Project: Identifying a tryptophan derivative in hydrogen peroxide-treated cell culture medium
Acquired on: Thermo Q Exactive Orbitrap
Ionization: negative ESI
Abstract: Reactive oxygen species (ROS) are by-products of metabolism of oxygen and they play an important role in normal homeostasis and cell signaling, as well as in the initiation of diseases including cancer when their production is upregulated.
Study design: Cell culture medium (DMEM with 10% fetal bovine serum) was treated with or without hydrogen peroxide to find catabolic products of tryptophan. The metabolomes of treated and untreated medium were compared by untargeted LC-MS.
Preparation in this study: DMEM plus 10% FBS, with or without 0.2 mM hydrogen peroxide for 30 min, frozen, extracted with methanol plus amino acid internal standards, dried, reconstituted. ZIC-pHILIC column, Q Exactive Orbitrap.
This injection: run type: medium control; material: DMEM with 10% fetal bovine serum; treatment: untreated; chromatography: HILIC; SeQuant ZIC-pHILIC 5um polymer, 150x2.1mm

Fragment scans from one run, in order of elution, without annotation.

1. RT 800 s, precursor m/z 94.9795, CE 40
78.9579 (100) 78.9655 (16) 63.4722 (8) 58.5745 (7)

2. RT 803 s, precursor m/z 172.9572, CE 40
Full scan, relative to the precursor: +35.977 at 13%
154.9464 (100) 172.9570 (13) 89.3774 (5) 76.9691 (4)

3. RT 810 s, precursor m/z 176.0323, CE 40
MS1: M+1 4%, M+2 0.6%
133.0261 (100) 89.0363 (17) 157.1345 (10) 133.8834 (8) 152.0247 (8)

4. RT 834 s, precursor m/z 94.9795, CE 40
78.9579 (100) 79.9564 (12) 82.4074 (4) 69.8359 (4) 60.8908 (4) 74.7092 (4) 83.4345 (3) 78.7670 (3)

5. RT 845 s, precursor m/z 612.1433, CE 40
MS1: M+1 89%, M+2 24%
214.7665 (100) 612.1463 (30) 291.0271 (6) 143.0455 (6) 392.8165 (6) 522.2028 (5) 119.9398 (5)

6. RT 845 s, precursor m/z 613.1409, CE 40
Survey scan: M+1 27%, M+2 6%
613.1390 (100) 187.0033 (41) 83.9984 (26) 63.0034 (25)

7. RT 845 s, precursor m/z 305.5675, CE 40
217.2813 (100) 51.4455 (17) 186.9986 (16) 52.7020 (14) 55.9230 (14)

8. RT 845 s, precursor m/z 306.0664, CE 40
214.7735 (100) 187.0038 (7) 87.9657 (6) 68.0816 (6) 125.1474 (6) 157.1381 (6)

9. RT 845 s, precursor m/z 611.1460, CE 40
214.7605 (100) 611.1374 (11) 226.2614 (9) 303.0126 (9) 461.7289 (8) 306.0757 (8) 113.8561 (7) 133.8865 (6) 277.8100 (6) 135.1008 (6)

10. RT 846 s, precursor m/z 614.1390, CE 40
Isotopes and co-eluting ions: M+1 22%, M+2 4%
614.1404 (100) 157.1296 (64) 226.2702 (61) 545.6733 (45) 75.0820 (44) 111.0242 (42) 127.1144 (40) 69.0332 (37)

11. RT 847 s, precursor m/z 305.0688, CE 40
214.7717 (100) 242.0228 (6) 242.0511 (6) 215.5626 (6) 83.7104 (5)

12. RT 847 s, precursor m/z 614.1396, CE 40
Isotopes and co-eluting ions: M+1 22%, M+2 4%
214.7717 (100) 614.1362 (17) 168.8404 (8) 235.9000 (7)

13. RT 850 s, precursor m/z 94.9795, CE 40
76.9689 (100) 94.9795 (48) 60.9566 (2) 75.3874 (2)

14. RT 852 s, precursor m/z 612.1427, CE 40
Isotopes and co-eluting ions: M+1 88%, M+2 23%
214.7711 (100) 214.7972 (81) 612.1412 (30) 279.3452 (13) 454.8872 (13) 231.1817 (10) 157.1279 (10) 344.2486 (10)

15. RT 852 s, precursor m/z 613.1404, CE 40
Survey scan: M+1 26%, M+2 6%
214.7645 (100) 214.7907 (36) 613.1385 (18) 191.7942 (9) 158.0285 (8) 357.9054 (8)

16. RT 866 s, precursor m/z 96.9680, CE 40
79.9562 (100) 78.9579 (43) 72.7927 (14)

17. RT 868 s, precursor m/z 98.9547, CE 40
98.9550 (100) 81.9522 (16) 67.2778 (6) 89.1945 (6)

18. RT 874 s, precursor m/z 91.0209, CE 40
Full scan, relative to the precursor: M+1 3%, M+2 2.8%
74.9896 (100) 59.9663 (22) 75.9610 (13) 51.3075 (9) 56.7321 (8)

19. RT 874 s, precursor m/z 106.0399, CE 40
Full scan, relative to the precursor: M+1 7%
59.3992 (100) 78.2946 (96) 53.1879 (87) 98.3929 (79) 106.0392 (78)

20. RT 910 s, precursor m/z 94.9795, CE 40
78.9578 (100) 79.9562 (37) 78.9657 (14) 82.1008 (7)

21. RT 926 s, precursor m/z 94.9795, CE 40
76.9689 (100) 94.9795 (44)

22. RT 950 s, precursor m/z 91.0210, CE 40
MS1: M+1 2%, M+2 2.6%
74.9896 (100) 59.9661 (13) 91.0210 (11)

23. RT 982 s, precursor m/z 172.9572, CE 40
154.9464 (100) 172.9569 (17) 138.1795 (5) 52.0594 (5)

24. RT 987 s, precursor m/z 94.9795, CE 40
78.9578 (100) 79.9562 (24) 81.2159 (10) 81.2258 (8) 58.6543 (8)

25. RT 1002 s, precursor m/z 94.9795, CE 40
76.9689 (100) 94.9795 (51) 51.3078 (3)

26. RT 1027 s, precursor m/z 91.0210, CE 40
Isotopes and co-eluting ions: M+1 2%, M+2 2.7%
74.9896 (100) 59.9660 (17) 70.5316 (8) 66.3914 (7)

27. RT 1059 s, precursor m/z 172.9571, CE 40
154.9464 (100) 172.9563 (13) 120.9159 (5) 154.9208 (4)

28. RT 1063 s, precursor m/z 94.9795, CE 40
78.9578 (100) 78.9656 (23) 79.9562 (23) 55.3321 (12) 61.3031 (11) 75.5796 (10)

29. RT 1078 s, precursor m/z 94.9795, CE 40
76.9688 (100) 94.9795 (46) 69.8345 (2)

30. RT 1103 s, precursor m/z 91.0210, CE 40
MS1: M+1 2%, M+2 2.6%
74.9896 (100) 59.9661 (28) 91.0203 (11) 86.0165 (8)

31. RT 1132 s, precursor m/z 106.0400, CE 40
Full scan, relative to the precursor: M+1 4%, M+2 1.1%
106.0398 (100) 72.9722 (44) 77.1089 (43) 78.9322 (42) 59.9441 (42) 65.0131 (42) 73.9440 (42) 88.9875 (40) 79.9088 (38) 59.0060 (37) 71.9980 (35) 92.0355 (35) 67.9292 (34) 59.0677 (34) 91.0857 (33)

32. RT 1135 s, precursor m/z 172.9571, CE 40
154.9465 (100) 172.9571 (13) 166.9573 (4) 92.9184 (4)

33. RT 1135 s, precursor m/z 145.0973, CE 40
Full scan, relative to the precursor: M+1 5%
145.0974 (100) 129.5900 (24) 101.8009 (24) 104.9952 (23) 57.0735 (21) 63.5474 (19)

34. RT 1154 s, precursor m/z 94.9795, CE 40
76.9688 (100) 94.9795 (49)

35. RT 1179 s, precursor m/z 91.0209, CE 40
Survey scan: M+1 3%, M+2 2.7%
74.9896 (100) 59.9660 (19) 91.0206 (19) 75.9611 (17) 68.0254 (9)

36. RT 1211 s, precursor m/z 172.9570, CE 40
154.9465 (100) 172.9567 (14) 154.9596 (14) 61.0866 (5)

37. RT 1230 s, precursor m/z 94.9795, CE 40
76.9688 (100) 94.9795 (53)

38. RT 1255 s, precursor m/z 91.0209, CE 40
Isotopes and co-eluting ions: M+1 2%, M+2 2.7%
74.9895 (100) 59.9662 (15) 75.9610 (10) 91.0213 (8) 51.9408 (8) 54.9943 (6)

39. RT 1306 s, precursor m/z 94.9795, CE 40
76.9688 (100) 94.9795 (44)

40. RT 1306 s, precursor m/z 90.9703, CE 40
74.9895 (100) 59.9665 (38) 90.9705 (29) 56.5668 (20)

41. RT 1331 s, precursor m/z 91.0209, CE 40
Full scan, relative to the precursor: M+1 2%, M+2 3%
74.9895 (100) 59.9660 (19) 60.7927 (8) 73.2613 (7)

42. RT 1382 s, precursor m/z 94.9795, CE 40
76.9689 (100) 94.9795 (43) 58.9707 (3)

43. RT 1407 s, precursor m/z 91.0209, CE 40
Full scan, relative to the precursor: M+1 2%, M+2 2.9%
74.9895 (100) 59.9660 (24) 91.0210 (17) 75.9610 (12) 50.9704 (8)

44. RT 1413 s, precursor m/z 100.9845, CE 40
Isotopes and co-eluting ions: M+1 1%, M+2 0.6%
55.2857 (100) 73.6638 (94)

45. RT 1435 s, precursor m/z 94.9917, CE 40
76.9688 (100) 94.9917 (27) 58.9707 (4)

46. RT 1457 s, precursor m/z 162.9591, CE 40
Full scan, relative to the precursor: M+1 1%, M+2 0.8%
56.9945 (100) 140.9766 (29) 122.9663 (24) 162.9593 (15) 64.0155 (8)

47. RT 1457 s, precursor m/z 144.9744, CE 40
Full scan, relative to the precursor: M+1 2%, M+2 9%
88.3882 (100) 80.5629 (96) 62.1215 (89)

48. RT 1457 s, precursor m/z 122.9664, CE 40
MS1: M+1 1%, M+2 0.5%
56.9946 (100) 59.9841 (50) 111.1674 (35) 118.2776 (35) 101.4238 (30) 101.6248 (30) 80.6544 (29) 54.6727 (28)

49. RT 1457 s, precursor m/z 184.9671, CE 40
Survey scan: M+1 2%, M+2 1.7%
88.3887 (100) 96.7695 (93) 157.1359 (92)

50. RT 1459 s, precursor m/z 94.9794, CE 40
76.9688 (100) 94.9794 (49) 91.9598 (2)

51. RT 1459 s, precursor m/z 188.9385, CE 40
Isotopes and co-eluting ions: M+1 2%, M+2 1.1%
188.9386 (100) 56.9944 (74) 59.9842 (63) 133.1650 (9)

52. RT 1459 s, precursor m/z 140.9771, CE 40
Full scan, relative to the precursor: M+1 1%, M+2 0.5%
74.9926 (100) 51.3074 (48) 83.3816 (45) 60.9996 (44) 84.0402 (43) 69.8349 (42) 89.7114 (41) 88.1301 (41) 91.4965 (40)

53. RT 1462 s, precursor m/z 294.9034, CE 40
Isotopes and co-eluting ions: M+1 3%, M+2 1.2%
216.8337 (100) 216.8590 (36) 279.3521 (26) 115.4432 (20) 239.2937 (19) 109.5733 (18)

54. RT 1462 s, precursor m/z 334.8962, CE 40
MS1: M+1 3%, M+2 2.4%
219.6607 (100) 219.6347 (39) 133.8913 (28) 54.1165 (28) 100.5671 (27) 85.1105 (25) 82.5222 (22) 83.7819 (22) 84.5519 (22)

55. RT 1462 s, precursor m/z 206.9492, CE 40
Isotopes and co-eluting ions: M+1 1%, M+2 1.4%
188.9388 (100) 157.1386 (64) 187.0019 (51) 67.9471 (50) 111.0850 (50)

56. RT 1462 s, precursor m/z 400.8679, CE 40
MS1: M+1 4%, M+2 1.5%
400.8668 (100) 226.2675 (70) 334.3589 (62) 224.7425 (60)

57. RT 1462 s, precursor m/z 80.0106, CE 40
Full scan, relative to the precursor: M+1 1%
69.8363 (100) 51.3081 (75) 78.2954 (71) 52.9547 (68) 56.7726 (65) 51.2509 (63)

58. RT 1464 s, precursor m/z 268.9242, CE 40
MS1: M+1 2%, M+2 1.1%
217.8987 (100) 217.8734 (51) 157.1293 (26) 187.9759 (25) 88.0390 (23) 111.1074 (22) 59.9906 (22) 108.0677 (21)

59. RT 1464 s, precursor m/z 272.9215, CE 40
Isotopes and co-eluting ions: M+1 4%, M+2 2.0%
187.0042 (100) 226.2731 (76) 157.1249 (75) 133.8836 (71) 61.0042 (70)

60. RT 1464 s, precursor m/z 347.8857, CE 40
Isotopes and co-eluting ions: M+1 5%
279.3361 (100) 157.1315 (99) 107.8491 (92) 175.1190 (90) 319.6578 (84) 187.0065 (81) 213.8997 (75) 94.8548 (72)
